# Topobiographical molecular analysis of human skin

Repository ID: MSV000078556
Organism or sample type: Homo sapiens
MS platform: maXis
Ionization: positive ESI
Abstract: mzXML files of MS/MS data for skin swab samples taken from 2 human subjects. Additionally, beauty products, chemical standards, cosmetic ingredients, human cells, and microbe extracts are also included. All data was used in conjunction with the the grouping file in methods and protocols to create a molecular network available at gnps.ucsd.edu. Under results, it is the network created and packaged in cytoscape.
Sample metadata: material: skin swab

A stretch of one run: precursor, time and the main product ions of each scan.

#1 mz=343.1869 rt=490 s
• 105.033 39
• 106.038 7
• 106.070 6
• 134.099 6
• 163.075 100
• 164.077 19
• 165.081 10
• 262.164 6
• 273.197 6
• 309.210 9
• 321.686 9
• 341.127 6
• 341.268 7
• 341.388 6

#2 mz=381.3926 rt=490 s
• 95.084 61
• 97.101 43
• 105.069 80
• 109.101 83
• 117.069 46
• 119.089 83
• 125.133 43
• 133.100 57
• 144.930 46
• 145.100 100
• 147.117 48
• 149.132 46
• 152.094 44
• 157.105 48
• 159.118 83
• 163.151 54
• 171.120 67
• 173.137 85
• 187.146 87
• 215.181 52
• 219.210 48
• 241.194 56
• 242.199 57
• 255.238 48
• 256.214 48
• 263.234 44
• 305.249 46
• 365.313 44

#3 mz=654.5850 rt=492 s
• 125.048 8
• 133.082 8
• 163.145 7
• 187.141 7
• 189.006 8
• 241.179 8
• 261.229 9
• 264.255 8
• 309.277 8
• 310.335 8
• 311.293 47
• 312.334 8
• 313.273 8
• 337.105 100
• 338.017 8
• 338.108 47
• 339.105 22
• 356.274 7
• 387.226 13
• 397.219 8
• 423.246 8
• 423.340 7
• 511.384 8
• 613.325 8
• 637.292 8
• 637.493 9
• 651.441 20
• 652.445 11

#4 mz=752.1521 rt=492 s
• 115.113 44
• 117.088 40
• 173.153 95
• 174.152 45
• 175.131 43
• 199.137 18
• 211.097 19
• 231.195 30
• 233.173 26
• 261.111 20
• 301.213 20
• 336.178 20
• 365.138 36
• 369.263 23
• 424.334 19
• 513.366 21
• 545.399 20
• 743.039 36
• 744.558 18
• 745.538 20
• 748.584 20
• 749.481 100
• 749.585 31
• 750.483 69
• 750.598 18

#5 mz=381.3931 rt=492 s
• 95.082 41
• 105.070 42
• 107.086 25
• 109.102 27
• 119.081 41
• 130.076 42
• 131.084 48
• 133.102 49
• 143.081 35
• 145.101 73
• 147.120 49
• 157.098 47
• 159.116 100
• 195.122 43
• 199.148 26
• 209.083 26
• 213.166 63
• 233.220 36
• 235.214 28
• 241.202 49
• 242.197 26
• 255.208 87
• 272.247 26
• 273.255 39
• 283.265 27
• 311.274 27
• 320.340 26
• 364.141 26

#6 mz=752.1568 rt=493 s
• 115.110 49
• 116.115 22
• 149.096 14
• 173.152 40
• 205.194 13
• 233.171 40
• 261.110 21
• 269.709 15
• 291.221 14
• 337.108 30
• 365.130 26
• 366.144 19
• 369.260 29
• 398.412 15
• 405.355 14
• 428.297 14
• 493.234 13
• 568.928 14
• 618.980 15
• 737.561 14
• 743.057 31
• 747.032 16
• 749.482 100
• 750.476 68
• 750.561 16

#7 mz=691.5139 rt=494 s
• 107.087 36
• 125.091 54
• 126.101 36
• 163.074 33
• 187.097 37
• 195.103 36
• 209.078 57
• 223.101 34
• 227.128 76
• 229.146 34
• 267.168 33
• 271.216 34
• 275.193 40
• 321.208 36
• 386.784 34
• 397.225 77
• 415.232 47
• 444.308 39
• 478.328 34
• 483.368 66
• 484.372 43
• 523.390 34
• 653.468 39
• 654.455 37
• 671.473 41
• 688.472 63
• 689.455 100
• 689.513 57

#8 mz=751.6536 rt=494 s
• 101.095 27
• 115.112 92
• 117.091 34
• 135.117 29
• 173.152 100
• 174.144 30
• 175.132 52
• 223.134 31
• 247.193 30
• 269.712 46
• 311.214 45
• 337.103 61
• 353.215 26
• 365.131 65
• 385.213 26
• 394.324 27
• 409.359 31
• 425.348 39
• 428.254 26
• 434.137 28
• 504.858 26
• 715.437 31
• 735.507 35
• 743.063 90
• 743.994 28
• 747.525 38
• 748.548 51
• 749.483 94

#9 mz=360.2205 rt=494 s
• 105.033 26
• 106.038 3
• 163.075 100
• 164.080 12

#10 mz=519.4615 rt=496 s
• 115.111 19
• 117.088 16
• 173.154 23
• 175.162 8
• 181.060 9
• 231.196 13
• 233.174 17
• 243.175 15
• 251.192 9
• 269.719 27
• 272.201 19
• 289.227 12
• 298.735 16
• 311.290 9
• 328.263 9
• 330.240 10
• 357.284 9
• 385.812 9
• 508.985 10
• 510.891 100
• 511.397 46
• 511.898 15
• 512.388 18
• 512.904 19
• 513.370 40
• 513.874 18
• 514.375 13
• 516.363 9

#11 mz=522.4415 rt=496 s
• 115.114 30
• 173.153 57
• 214.153 21
• 231.195 58
• 233.174 26
• 243.176 22
• 272.194 19
• 272.698 20
• 289.235 22
• 298.743 21
• 311.221 18
• 327.755 19
• 328.277 17
• 330.238 19
• 387.272 17
• 505.331 17
• 510.892 88
• 511.399 100
• 511.898 26
• 512.395 37
• 513.367 66
• 513.872 42
• 514.368 35
• 514.876 23
• 519.407 59
• 519.906 51
• 520.408 50
• 520.908 21

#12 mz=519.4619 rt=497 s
• 115.111 10
• 117.090 7
• 173.153 26
• 174.158 7
• 175.128 11
• 177.089 7
• 214.155 7
• 231.195 28
• 233.176 11
• 251.186 7
• 272.192 7
• 289.237 8
• 298.738 9
• 299.243 9
• 330.242 12
• 356.780 7
• 365.135 6
• 371.252 6
• 463.362 6
• 510.891 100
• 511.393 63
• 511.893 24
• 512.398 9
• 512.895 6
• 513.371 40
• 513.869 38
• 514.368 12
• 517.345 6

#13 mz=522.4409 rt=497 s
• 115.112 38
• 117.091 24
• 173.153 43
• 185.133 16
• 214.156 19
• 231.196 21
• 232.203 17
• 233.175 15
• 243.177 16
• 269.719 21
• 272.198 20
• 289.235 17
• 290.239 13
• 301.211 23
• 330.233 15
• 359.761 12
• 429.274 14
• 510.891 82
• 511.395 100
• 511.893 36
• 513.367 86
• 513.866 75
• 514.369 38
• 515.364 14
• 519.403 84
• 519.903 49
• 520.355 12
• 520.404 18

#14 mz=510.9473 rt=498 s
• 115.113 39
• 116.115 11
• 117.091 28
• 159.136 11
• 173.153 100
• 174.154 21
• 175.133 24
• 231.196 35
• 232.195 17
• 233.169 49
• 243.176 18
• 249.201 17
• 251.193 17
• 269.710 19
• 270.219 19
• 272.195 20
• 272.698 11
• 289.236 22
• 291.219 11
• 308.244 11
• 309.229 19
• 327.758 12
• 347.283 13
• 356.784 15
• 369.268 15
• 405.319 15
• 407.297 11
• 509.383 14

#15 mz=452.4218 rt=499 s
• 105.071 8
• 109.100 7
• 119.083 7
• 121.098 8
• 122.109 7
• 124.078 7
• 124.999 8
• 144.091 8
• 155.115 8
• 159.117 7
• 173.092 7
• 179.110 7
• 187.146 7
• 196.128 7
• 197.139 8
• 199.111 8
• 200.085 7
• 208.138 7
• 285.276 8
• 395.275 7
• 397.341 11
• 404.351 10
• 415.361 23
• 416.358 12
• 418.363 7
• 434.360 100
• 435.364 42
• 436.364 11

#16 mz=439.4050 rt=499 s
• 91.054 36
• 95.081 35
• 105.070 65
• 107.084 50
• 109.066 32
• 109.103 63
• 111.132 28
• 121.099 55
• 133.099 72
• 135.081 39
• 135.115 53
• 136.126 28
• 145.101 68
• 149.097 100
• 149.130 67
• 150.096 58
• 163.112 33
• 185.124 29
• 186.098 29
• 189.123 34
• 191.184 35
• 229.193 33
• 301.217 38
• 420.367 29
• 421.343 44
• 425.346 33
• 432.928 29
• 437.347 36

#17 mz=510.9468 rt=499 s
• 95.088 18
• 115.073 27
• 115.111 43
• 117.092 29
• 173.153 100
• 214.155 41
• 231.196 50
• 232.196 21
• 233.176 54
• 241.206 17
• 243.176 30
• 262.232 19
• 269.257 17
• 269.723 58
• 270.227 17
• 272.193 28
• 290.732 26
• 298.269 18
• 298.741 33
• 301.218 28
• 301.709 19
• 347.271 23
• 349.268 22
• 371.230 25
• 497.376 20
• 508.357 22
• 508.534 35
• 509.379 45

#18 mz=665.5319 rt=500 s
• 97.064 30
• 112.081 31
• 117.091 30
• 127.079 29
• 149.098 29
• 169.126 30
• 175.149 27
• 189.164 34
• 226.948 35
• 227.126 49
• 246.234 27
• 269.170 29
• 291.265 27
• 293.164 36
• 299.238 31
• 310.285 32
• 351.117 34
• 354.082 35
• 365.117 29
• 365.142 43
• 379.231 29
• 405.227 40
• 413.384 30
• 422.353 29
• 599.427 57
• 600.428 61
• 627.486 48
• 663.484 100

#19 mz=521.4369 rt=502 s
• 117.094 30
• 173.153 46
• 175.135 18
• 185.130 14
• 203.163 14
• 231.199 22
• 241.193 13
• 268.215 13
• 274.184 14
• 292.219 14
• 295.225 12
• 327.761 12
• 328.259 20
• 330.240 12
• 336.771 13
• 388.266 12
• 392.749 13
• 507.365 15
• 510.888 100
• 511.394 60
• 511.893 46
• 512.409 20
• 513.368 47
• 513.869 24
• 514.891 14
• 518.438 18
• 519.398 77
• 519.904 51

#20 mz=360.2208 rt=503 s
• 105.034 29
• 163.075 100
• 164.079 15
• 165.081 4

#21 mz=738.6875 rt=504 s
• 111.081 12
• 145.120 100
• 146.120 13
• 173.152 41
• 176.142 13
• 177.128 17
• 217.179 32
• 218.180 14
• 231.192 21
• 233.172 27
• 241.203 13
• 289.234 34
• 298.741 25
• 304.062 11
• 330.858 11
• 337.102 27
• 338.108 12
• 361.291 15
• 395.374 14
• 433.356 20
• 434.344 14
• 544.503 18
• 705.520 12
• 721.577 31
• 722.584 19
• 736.481 13
• 736.547 12
• 737.051 15

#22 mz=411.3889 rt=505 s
• 107.971 69
• 119.085 66
• 123.075 79
• 123.112 100
• 141.067 72
• 158.106 76
• 160.114 76
• 197.191 76
• 213.164 83
• 217.166 93
• 221.151 79
• 274.223 72
• 303.296 69
• 352.333 76
• 377.336 48
• 396.331 72

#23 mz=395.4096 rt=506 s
• 95.084 41
• 105.071 38
• 109.099 53
• 117.070 58
• 121.099 54
• 123.115 56
• 131.087 42
• 133.099 44
• 137.131 50
• 145.101 100
• 147.115 55
• 151.145 35
• 157.101 44
• 159.116 67
• 161.133 65
• 163.145 32
• 173.131 52
• 185.135 32
• 187.145 37
• 215.181 33
• 227.179 68
• 241.195 83
• 247.244 44
• 275.273 53
• 289.284 49
• 299.269 39
• 377.326 37
• 393.316 36

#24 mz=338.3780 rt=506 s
• 100.072 56
• 111.073 53
• 121.099 61
• 140.152 75
• 142.998 53
• 156.139 67
• 170.151 56
• 178.127 64
• 201.133 69
• 212.199 53
• 221.213 61
• 254.150 58
• 268.261 100
• 277.171 64
• 283.282 53
• 291.163 86
• 303.147 53
• 303.306 56
• 319.291 53
• 321.314 100
• 322.322 86
• 336.370 61

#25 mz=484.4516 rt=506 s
• 99.044 19
• 101.057 6
• 105.070 7
• 109.069 6
• 112.085 9
• 115.058 6
• 121.097 8
• 129.055 13
• 133.099 7
• 137.058 6
• 142.077 11
• 147.119 14
• 152.116 6
• 157.107 6
• 162.133 6
• 175.111 11
• 193.121 34
• 194.118 6
• 195.139 6
• 211.132 100
• 212.137 25
• 283.176 10
• 284.183 7
• 307.253 6
• 332.175 6
• 405.227 6
• 448.399 7
• 465.386 8

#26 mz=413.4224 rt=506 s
• 105.069 14
• 109.101 12
• 135.114 9
• 143.084 11
• 144.096 10
• 145.100 33
• 147.115 16
• 149.142 8
• 151.142 8
• 159.117 42
• 161.131 14
• 173.131 8
• 175.151 9
• 177.130 11
• 185.132 11
• 186.135 8
• 199.152 12
• 201.162 13
• 205.154 9
• 219.211 10
• 229.192 9
• 247.241 11
• 255.209 12
• 257.221 11
• 353.320 9
• 395.368 100
• 396.371 38
• 411.361 35

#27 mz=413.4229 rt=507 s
• 95.085 7
• 105.069 11
• 117.070 10
• 119.085 7
• 123.119 9
• 131.087 10
• 133.100 12
• 142.077 7
• 143.086 7
• 145.101 14
• 159.114 16
• 160.117 8
• 161.133 9
• 170.113 7
• 177.126 9
• 185.134 9
• 199.149 8
• 201.164 10
• 215.177 7
• 247.242 11
• 255.213 11
• 259.205 7
• 273.230 7
• 297.254 7
• 393.355 7
• 395.366 100
• 396.373 17
• 411.362 37

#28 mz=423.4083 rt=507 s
• 105.070 15
• 107.083 16
• 109.099 21
• 115.058 17
• 123.117 15
• 133.103 24
• 151.111 17
• 157.098 26
• 158.108 16
• 191.177 18
• 193.159 21
• 201.164 20
• 205.196 22
• 206.164 16
• 217.194 20
• 218.195 17
• 219.171 69
• 231.178 20
• 245.186 17
• 245.226 28
• 259.246 16
• 260.201 16
• 271.240 19
• 309.256 20
• 313.248 17
• 327.269 100
• 328.275 32
• 339.264 43

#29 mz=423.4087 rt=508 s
• 95.086 20
• 105.068 25
• 107.085 53
• 109.099 17
• 119.084 31
• 121.100 27
• 122.103 17
• 133.099 18
• 135.115 17
• 137.131 18
• 147.116 27
• 189.160 17
• 191.178 20
• 201.164 17
• 205.194 22
• 217.193 36
• 219.174 54
• 219.212 19
• 245.189 21
• 259.203 38
• 260.208 18
• 271.240 27
• 311.242 17
• 313.252 25
• 327.267 100
• 328.272 39
• 339.268 58
• 340.269 43

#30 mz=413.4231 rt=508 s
• 105.071 40
• 119.088 10
• 131.085 23
• 133.101 11
• 145.102 14
• 147.118 20
• 159.118 47
• 160.119 16
• 174.136 12
• 177.127 11
• 185.129 12
• 187.152 12
• 199.148 16
• 213.160 16
• 233.222 19
• 241.198 13
• 245.215 11
• 247.241 13
• 255.210 18
• 275.275 11
• 313.282 10
• 353.320 21
• 393.349 14
• 395.256 11
• 395.367 100
• 396.372 49
• 397.389 11
• 411.360 36

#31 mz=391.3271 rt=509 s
• 93.073 9
• 95.084 9
• 105.070 9
• 107.087 8
• 116.062 6
• 117.070 10
• 121.028 14
• 145.101 10
• 149.023 100
• 150.027 23
• 159.112 6
• 165.170 6
• 167.033 24
• 168.034 7
• 173.130 8
• 177.157 6
• 183.113 6
• 199.151 6
• 201.159 6
• 213.162 6
• 253.197 7
• 255.209 9
• 297.258 7
• 301.285 7
• 310.769 6
• 329.323 6
• 377.329 16
• 378.333 6

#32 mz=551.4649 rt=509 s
• 115.112 29
• 117.091 18
• 173.153 40
• 174.157 11
• 175.132 11
• 185.131 13
• 214.153 21
• 233.179 11
• 243.175 14
• 269.719 13
• 270.218 9
• 272.193 18
• 277.217 11
• 295.225 18
• 296.229 9
• 299.243 13
• 330.733 9
• 357.284 11
• 539.910 89
• 540.414 89
• 540.914 54
• 541.415 16
• 542.390 53
• 542.891 46
• 548.427 100
• 548.927 89
• 549.426 44
• 549.927 17

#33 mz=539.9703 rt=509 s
• 115.111 27
• 117.091 16
• 173.152 100
• 174.151 17
• 214.156 16
• 231.194 42
• 233.173 16
• 241.203 15
• 243.173 19
• 269.718 33
• 270.223 18
• 272.193 11
• 272.698 20
• 289.241 15
• 301.221 18
• 327.761 12
• 328.762 11
• 331.234 12
• 337.104 13
• 347.277 21
• 356.793 12
• 368.269 12
• 405.318 15
• 429.277 15
• 482.371 18
• 536.578 12
• 537.342 12
• 538.430 18

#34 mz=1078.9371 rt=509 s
• 99.076 34
• 115.113 44
• 117.093 57
• 149.030 32
• 173.156 53
• 174.158 31
• 175.125 32
• 193.147 29
• 195.106 32
• 217.125 28
• 218.087 34
• 231.197 100
• 233.169 37
• 249.204 41
• 289.229 34
• 290.241 37
• 337.099 29
• 347.279 28
• 407.343 35
• 477.363 34
• 490.157 28
• 625.456 38
• 637.492 28
• 755.567 28
• 827.556 38
• 842.354 28
• 1061.877 28
• 1062.805 40

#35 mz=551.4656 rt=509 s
• 115.111 22
• 117.091 22
• 173.153 51
• 214.154 16
• 231.194 26
• 233.172 13
• 243.174 11
• 269.716 10
• 270.218 10
• 272.194 23
• 272.697 8
• 277.217 9
• 295.226 25
• 298.744 9
• 299.238 8
• 301.724 9
• 347.278 9
• 533.453 9
• 539.913 64
• 540.416 62
• 540.917 28
• 542.391 65
• 542.893 36
• 543.395 17
• 548.427 89
• 548.927 100
• 549.430 50
• 549.935 21

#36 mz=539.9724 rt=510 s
• 115.111 80
• 117.090 49
• 173.153 100
• 175.132 16
• 185.134 27
• 214.157 58
• 231.197 83
• 233.176 44
• 241.199 48
• 269.720 65
• 270.222 16
• 272.197 20
• 272.696 21
• 289.235 30
• 291.215 21
• 298.741 31
• 299.234 25
• 301.219 25
• 327.758 28
• 328.259 38
• 330.746 24
• 347.281 16
• 349.257 18
• 405.323 20
• 482.387 19
• 522.426 18
• 537.572 18
• 538.455 22

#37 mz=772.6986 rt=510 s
• 107.969 30
• 112.083 35
• 177.109 32
• 187.024 32
• 191.100 30
• 207.032 29
• 215.181 29
• 227.201 49
• 293.203 38
• 319.234 38
• 330.229 32
• 337.107 29
• 355.224 32
• 395.252 33
• 397.234 33
• 443.340 41
• 453.300 30
• 455.344 30
• 461.306 30
• 487.274 32
• 544.888 32
• 594.543 32
• 733.645 30
• 755.582 100
• 756.583 65
• 769.810 32
• 770.571 39
• 770.633 33

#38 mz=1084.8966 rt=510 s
• 160.137 12
• 163.112 15
• 173.158 14
• 251.242 16
• 305.166 12
• 379.921 13
• 447.309 14
• 458.948 19
• 511.293 12
• 536.286 13
• 567.340 13
• 676.312 12
• 769.540 12
• 866.220 12
• 1075.843 9
• 1079.828 15
• 1080.825 100
• 1081.833 40
• 1082.348 12
• 1082.802 13

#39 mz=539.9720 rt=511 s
• 115.111 35
• 117.089 12
• 159.137 10
• 173.153 100
• 175.135 20
• 212.181 15
• 214.157 18
• 231.198 50
• 233.173 22
• 241.198 17
• 243.175 13
• 243.218 9
• 269.720 21
• 270.217 20
• 272.195 20
• 272.698 10
• 289.240 20
• 298.740 19
• 301.720 11
• 307.247 9
• 327.754 18
• 347.277 17
• 405.321 11
• 406.325 13
• 407.302 10
• 463.369 12
• 537.586 9
• 538.458 15

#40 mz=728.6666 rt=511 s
• 107.967 22
• 136.117 22
• 148.119 23
• 184.890 22
• 216.039 26
• 223.136 22
• 249.110 23
• 254.140 26
• 263.115 24
• 265.173 22
• 293.699 22
• 297.202 28
• 329.200 22
• 337.102 80
• 338.110 53
• 397.244 22
• 436.161 24
• 483.363 22
• 541.473 26
• 559.351 22
• 571.511 24
• 607.400 25
• 691.470 47
• 711.561 100
• 712.569 46
• 713.090 27
• 724.491 24
• 725.545 38

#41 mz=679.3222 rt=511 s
• 337.106 63
• 337.156 4
• 338.109 10
• 365.135 100
• 366.137 31
• 367.140 7

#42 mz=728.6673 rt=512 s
• 107.086 34
• 121.105 35
• 125.090 35
• 133.083 65
• 163.112 35
• 214.147 38
• 233.172 37
• 249.114 32
• 265.163 38
• 295.228 34
• 298.726 37
• 337.101 100
• 337.169 37
• 338.103 50
• 365.135 60
• 368.269 34
• 430.285 34
• 453.251 71
• 463.392 34
• 483.364 50
• 570.469 40
• 691.389 34
• 692.480 37
• 709.506 51
• 710.495 35
• 711.559 94
• 712.660 38
• 726.730 35

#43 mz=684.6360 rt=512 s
• 133.085 17
• 142.898 15
• 157.120 16
• 161.117 30
• 174.122 18
• 175.130 16
• 177.114 27
• 204.164 18
• 207.138 17
• 233.169 16
• 254.146 16
• 295.682 17
• 297.310 24
• 309.184 16
• 337.109 17
• 342.370 17
• 344.983 17
• 365.134 30
• 366.136 20
• 367.138 30
• 415.260 18
• 423.822 17
• 524.491 18
• 650.483 16
• 667.534 100
• 668.524 48
• 669.533 19
• 681.519 19

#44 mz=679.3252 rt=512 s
• 283.266 4
• 337.104 43
• 338.107 13
• 365.135 100
• 366.138 19
• 367.141 3
• 677.509 3

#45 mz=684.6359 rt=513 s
• 122.104 12
• 129.071 14
• 133.085 24
• 184.887 12
• 201.158 12
• 239.145 12
• 245.140 13
• 254.149 12
• 269.722 16
• 284.176 14
• 297.318 16
• 325.271 14
• 337.107 16
• 339.118 12
• 341.341 20
• 365.141 19
• 366.145 20
• 366.912 13
• 385.371 17
• 403.388 15
• 415.257 14
• 479.367 15
• 489.383 13
• 646.883 12
• 667.534 100
• 668.542 32
• 669.538 18
• 682.535 13

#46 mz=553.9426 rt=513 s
• 105.069 3
• 115.110 6
• 173.153 11
• 214.153 12
• 231.194 5
• 243.177 11
• 272.196 5
• 272.702 6
• 301.216 3
• 301.731 3
• 330.239 6
• 388.286 3
• 388.778 6
• 425.276 3
• 447.290 3
• 542.389 18
• 542.891 27
• 543.396 11
• 543.891 5
• 545.347 4
• 550.421 3
• 550.904 100
• 551.405 61
• 551.906 31
• 552.404 11

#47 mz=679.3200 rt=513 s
• 191.168 3
• 214.118 3
• 245.144 3
• 270.709 3
• 295.197 3
• 336.326 3
• 337.105 62
• 338.111 14
• 339.104 3
• 340.301 3
• 356.795 4
• 360.270 3
• 364.828 3
• 365.136 100
• 365.379 3
• 366.138 39
• 367.136 4
• 376.213 3
• 427.826 3
• 441.316 4
• 465.268 3
• 639.511 3
• 641.468 3
• 667.536 5
• 676.451 3
• 677.463 6

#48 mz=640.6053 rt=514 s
• 115.088 10
• 118.093 9
• 133.086 23
• 137.090 9
• 141.161 9
• 157.127 9
• 177.110 13
• 178.118 9
• 224.100 10
• 227.122 8
• 268.196 8
• 272.199 8
• 283.155 8
• 299.241 8
• 309.187 10
• 325.199 18
• 326.195 9
• 328.258 8
• 337.099 14
• 341.343 19
• 351.185 8
• 371.223 25
• 385.373 32
• 423.354 12
• 623.510 100
• 624.513 31
• 625.522 20
• 631.492 10

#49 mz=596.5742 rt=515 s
• 109.100 10
• 133.086 8
• 163.077 6
• 177.112 12
• 181.194 5
• 221.138 7
• 253.231 5
• 253.291 5
• 254.284 5
• 259.173 6
• 263.199 5
• 326.295 5
• 327.199 26
• 328.209 7
• 341.342 18
• 372.244 6
• 385.366 11
• 405.354 5
• 406.352 5
• 411.364 5
• 449.073 6
• 540.192 7
• 575.453 5
• 577.414 6
• 579.480 100
• 580.484 23
• 581.482 19
• 593.451 7

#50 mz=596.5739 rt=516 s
• 111.117 6
• 115.111 6
• 131.082 6
• 133.085 21
• 161.115 9
• 165.119 7
• 177.111 20
• 183.209 6
• 211.155 7
• 221.136 16
• 253.282 11
• 279.210 7
• 297.245 6
• 323.214 6
• 327.202 21
• 327.294 6
• 328.199 8
• 332.842 6
• 341.340 14
• 342.329 6
• 385.364 10
• 409.343 8
• 481.336 7
• 502.287 6
• 575.562 6
• 579.481 100
• 580.485 28
• 593.464 11

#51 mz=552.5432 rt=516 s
• 89.058 6
• 101.097 5
• 116.116 5
• 131.087 5
• 133.087 8
• 134.102 5
• 141.166 7
• 144.091 5
• 159.007 5
• 177.113 14
• 183.209 5
• 212.239 5
• 221.143 6
• 222.142 5
• 244.170 5
• 272.197 5
• 283.175 14
• 284.180 10
• 297.317 5
• 341.344 6
• 385.367 9
• 386.365 5
• 389.252 5
• 535.456 100
• 536.460 41
• 537.466 14
• 542.389 5
• 542.835 5
